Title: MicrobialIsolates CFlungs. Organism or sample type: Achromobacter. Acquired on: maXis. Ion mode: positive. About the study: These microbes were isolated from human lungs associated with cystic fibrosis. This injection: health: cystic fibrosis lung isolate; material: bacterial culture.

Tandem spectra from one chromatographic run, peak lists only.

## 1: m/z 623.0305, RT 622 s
strong (>30%): 393.970 413.981 455.986 475.993 477.990 540.005 558.017 623.031
medium (5-30%): 227.925 245.937 269.940 287.946 289.944 290.929 311.947 329.958 331.955 351.962 373.963 415.973 457.983 541.010

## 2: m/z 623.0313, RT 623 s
strong (>30%): 393.970 413.977 475.995 477.988 540.004 558.018 623.032
medium (5-30%): 125.991 269.939 288.935 289.942 290.007 291.938 331.954 333.954 351.960 391.978 411.982 415.977 455.986 478.990 541.004

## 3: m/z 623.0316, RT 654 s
strong (>30%): 393.967 475.992 477.990 540.006 623.030
medium (5-30%): 125.992 212.922 274.933 287.951 291.941 311.946 331.955 351.957 353.951 373.959 395.968 413.976 415.969 455.987 541.006 558.014 559.017

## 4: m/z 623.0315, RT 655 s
strong (>30%): 393.969 475.995 477.989 540.007 623.030
medium (5-30%): 289.945 290.930 329.961 331.954 349.962 351.960 395.966 413.977 414.970 415.970 416.958 455.986 457.985 478.989 494.008 541.009 558.015

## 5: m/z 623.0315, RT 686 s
strong (>30%): 393.971 477.989 540.005 558.015 623.031
medium (5-30%): 245.934 247.934 274.932 287.947 289.941 292.927 309.947 329.959 331.954 351.956 353.952 413.976 415.971 455.987 457.984 475.995 541.007

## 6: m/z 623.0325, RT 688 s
strong (>30%): 393.971 455.988 475.992 477.989 540.007 558.015 623.030
medium (5-30%): 125.994 204.974 267.937 269.938 274.933 287.947 311.948 329.954 331.954 351.964 371.963 373.965 391.973 413.975 415.974

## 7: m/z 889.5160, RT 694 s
strong (>30%): 311.258
medium (5-30%): 312.261 313.270 325.274 326.272 749.477

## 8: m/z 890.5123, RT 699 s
strong (>30%): 311.258
medium (5-30%): 237.222 312.263 313.268 325.273 873.493
weak (<5%): 326.275 874.477

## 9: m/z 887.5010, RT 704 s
strong (>30%): 311.258
medium (5-30%): 312.262 313.271 325.276 326.279 494.556 748.482 749.485
weak (<5%): 121.100

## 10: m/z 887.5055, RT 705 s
strong (>30%): 311.259 325.273
medium (5-30%): 312.260 313.271 326.280 748.487 749.490 873.492 884.457
weak (<5%): 327.283

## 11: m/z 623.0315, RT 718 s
strong (>30%): 475.989 477.989 540.003 558.016 623.031
medium (5-30%): 413.985

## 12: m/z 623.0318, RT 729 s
strong (>30%): 475.994 477.986 540.006 558.015 623.032
medium (5-30%): 248.982 269.941 274.935 289.944 292.926 331.953 332.942 349.960 351.960 353.957 393.971 413.979 415.975 455.986 457.980 476.989 541.010

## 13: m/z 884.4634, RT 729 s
strong (>30%): 311.258 325.273
medium (5-30%): 237.218 312.262 326.274 749.474 884.475
weak (<5%): 121.098 748.486

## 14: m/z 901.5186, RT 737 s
strong (>30%): 325.274 326.276
medium (5-30%): 311.257
weak (<5%): 312.259 327.279 339.289

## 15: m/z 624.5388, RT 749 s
strong (>30%): 622.029 623.032
medium (5-30%): 248.916 351.959 393.970 413.975 455.992 477.988 540.007 558.017
weak (<5%): 125.993 248.982 269.941 274.934 329.955 331.954 475.995

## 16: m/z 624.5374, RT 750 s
strong (>30%): 622.030 623.031
medium (5-30%): 289.940 329.957 331.953 393.969 455.986 475.993 477.984 540.009 558.021 621.515
weak (<5%): 115.086 248.983 269.939 291.938 332.942 351.966 353.953 411.979 541.012 624.541

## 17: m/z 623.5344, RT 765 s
strong (>30%): 622.029
medium (5-30%): 393.971 413.976 477.987 540.006 558.016 623.533
weak (<5%): 109.101 115.085 289.943 290.927 331.955 351.960 391.981 395.959 415.975 455.986 475.996 541.011 620.504 621.511

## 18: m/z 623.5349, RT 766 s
strong (>30%): 622.029
medium (5-30%): 477.992 540.006 558.012 620.509 623.533
weak (<5%): 115.084 204.980 290.006 290.932 309.946 333.948 351.956 353.956 393.971 415.972 455.987 457.981 475.992 605.511 621.503

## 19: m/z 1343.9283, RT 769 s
strong (>30%): 663.453 664.455
medium (5-30%): 607.389 608.397 665.457 666.462 680.479 681.479 685.438
weak (<5%): 551.329 609.393 682.478 686.432 1326.904 1343.928

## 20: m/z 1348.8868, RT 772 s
strong (>30%): 663.454 664.457 665.459 685.437 686.438
medium (5-30%): 551.328 607.388 608.397 609.388 666.458 680.479 681.481 682.491 687.437 1327.902 1343.922 1344.923 1346.915 1348.878

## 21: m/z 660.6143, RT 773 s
strong (>30%): 439.202 495.265 607.389
medium (5-30%): 383.141 384.145 440.206 496.266 551.326 608.394 643.586 644.586

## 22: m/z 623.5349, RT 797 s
strong (>30%): 622.030
medium (5-30%): 115.086 367.303 413.976 455.987 477.992 540.005 558.024 623.535
weak (<5%): 116.070 204.981 245.938 267.937 274.934 289.943 290.934 333.955 349.966 352.942 393.974 415.974 475.995

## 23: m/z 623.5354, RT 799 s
strong (>30%): 622.029
medium (5-30%): 115.086 393.974 475.999 540.004 623.533
weak (<5%): 116.071 290.926 309.953 311.949 331.955 350.265 352.947 353.948 367.293 391.968 395.964 413.981 455.989 477.993 558.015 605.532

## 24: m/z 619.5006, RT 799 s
strong (>30%): 331.954 415.974 455.990 477.991 540.005 558.017
medium (5-30%): 115.085 137.071 168.001 287.942 309.956 329.967 333.947 393.971 413.974 416.954 475.992 496.001 619.509

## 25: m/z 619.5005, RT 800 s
strong (>30%): 125.993 393.972 455.984 475.993 477.987 540.004 558.020
medium (5-30%): 245.941 290.927 309.952 351.957 354.943 371.966 373.964 413.982 415.976 457.987 541.013 619.501

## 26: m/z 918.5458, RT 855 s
strong (>30%): 325.274
medium (5-30%): 274.969 326.276 339.287
weak (<5%): 121.101 135.115 311.256 327.278 599.243 789.990 901.525 902.523

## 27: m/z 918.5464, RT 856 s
strong (>30%): 325.273
medium (5-30%): 326.276 339.288
weak (<5%): 135.119 274.970 311.256 337.277 789.974 883.518 901.516

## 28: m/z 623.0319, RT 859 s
strong (>30%): 331.952 393.970 413.979 455.986 475.991 477.989 540.008 623.032
medium (5-30%): 125.992 188.011 269.937 289.945 309.951 311.946 351.960 371.966 391.979 395.964 411.981 457.981 541.008 558.015

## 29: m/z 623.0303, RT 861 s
strong (>30%): 289.946 393.974 413.977 455.984 475.991 477.989 540.006 558.013 623.031
medium (5-30%): 229.923 254.927 291.939 292.917 311.944 331.954 351.962 354.939 373.967 391.965 415.970 457.983 541.009

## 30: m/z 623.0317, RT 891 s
strong (>30%): 393.973 415.971 475.993 477.989 540.006 558.018 623.032
medium (5-30%): 168.000 287.950 289.944 290.928 309.954 311.946 329.958 331.955 333.951 351.959 352.941 391.973 413.974 455.984 541.007

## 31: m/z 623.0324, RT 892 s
strong (>30%): 477.988 540.005 558.017 623.030
medium (5-30%): 247.930 267.941 287.952 290.927 291.936 309.949 331.953 333.947 351.960 352.943 393.968 395.964 413.977 415.973 455.987 457.987 475.992 541.010

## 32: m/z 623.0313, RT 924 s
strong (>30%): 393.971 455.986 475.992 477.989 540.006 558.018 623.031
medium (5-30%): 247.930 269.940 289.944 291.939 331.955 351.958 352.943 391.987 395.969 413.976 414.954 415.972 457.982 478.989 541.011

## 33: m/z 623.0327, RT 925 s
strong (>30%): 413.973 477.988 540.007 623.032
medium (5-30%): 246.923 248.978 269.937 287.952 290.927 291.936 331.953 333.952 351.958 373.966 391.976 393.968 415.971 455.986 457.983 475.993 541.009 558.020

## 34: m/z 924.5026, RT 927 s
strong (>30%): 922.012
medium (5-30%): 274.968 325.271 599.229 600.237 924.500
weak (<5%): 791.002

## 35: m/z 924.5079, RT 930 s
strong (>30%): 922.010
medium (5-30%): 274.970 325.274 599.240 600.239 789.980

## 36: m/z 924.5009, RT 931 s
strong (>30%): 922.008
medium (5-30%): 274.968 325.276 599.241 677.978
weak (<5%): 326.274

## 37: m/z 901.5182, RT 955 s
strong (>30%): 325.273 326.276
medium (5-30%): 311.258
weak (<5%): 327.279 339.291

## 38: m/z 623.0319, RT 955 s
strong (>30%): 475.994 477.992 540.006 623.031
medium (5-30%): 270.983 287.944 288.933 289.943 290.930 291.936 309.954 331.955 351.961 393.972 411.982 413.977 415.975 455.988 457.988 478.988 541.007 558.014

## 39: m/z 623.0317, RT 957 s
strong (>30%): 477.985 540.008 623.032
medium (5-30%): 125.988 269.936 288.942 289.943 329.953 331.954 351.960 373.965 391.969 393.968 413.978 414.966 415.973 455.989 457.976 475.991 541.008 558.018 559.016

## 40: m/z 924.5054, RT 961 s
strong (>30%): 922.012
medium (5-30%): 274.967 325.276 326.282 599.232 923.004 924.506

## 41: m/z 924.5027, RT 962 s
strong (>30%): 325.273 922.010
medium (5-30%): 274.967 326.278 327.279 599.241 600.245 924.505

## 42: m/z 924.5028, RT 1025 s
strong (>30%): 274.969 325.275 922.010
medium (5-30%): 256.966 326.277 599.237 924.501
weak (<5%): 789.994

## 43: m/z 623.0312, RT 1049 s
strong (>30%): 393.970 477.988 540.007 558.014 623.032
medium (5-30%): 204.975 289.942 290.926 311.946 329.957 331.954 351.958 371.966 373.963 391.975 413.975 415.973 433.981 455.987 457.985 475.992 541.006

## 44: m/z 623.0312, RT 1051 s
strong (>30%): 351.959 393.970 475.992 477.989 540.007 558.017 623.033
medium (5-30%): 269.938 287.946 289.943 292.929 311.946 331.953 371.967 373.962 391.971 413.976 415.973 455.985 457.984 520.007 541.012

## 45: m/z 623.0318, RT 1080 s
strong (>30%): 393.971 413.975 455.987 475.993 477.989 540.006 558.018 623.031
medium (5-30%): 269.937 287.949 289.945 292.924 311.950 331.955 351.963 353.954 391.974 394.969 415.973 457.982 478.988 541.009

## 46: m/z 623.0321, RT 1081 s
strong (>30%): 393.970 475.993 477.988 540.005 558.016 623.033
medium (5-30%): 269.938 274.931 289.942 291.940 331.954 351.960 353.954 373.966 395.965 411.986 413.978 415.972 455.985 457.981 476.995 541.006

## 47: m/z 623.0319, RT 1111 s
strong (>30%): 393.972 477.989 540.006 558.017 623.032
medium (5-30%): 125.992 245.938 269.938 287.943 289.944 291.938 329.959 331.954 351.960 353.959 394.978 395.962 413.976 415.972 455.989 475.992 541.008

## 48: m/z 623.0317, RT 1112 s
strong (>30%): 393.970 455.988 477.988 540.005 558.016 623.033
medium (5-30%): 125.993 248.916 269.937 289.943 290.927 291.941 329.958 331.952 351.959 353.959 395.964 413.977 415.974 475.991 478.993 541.011
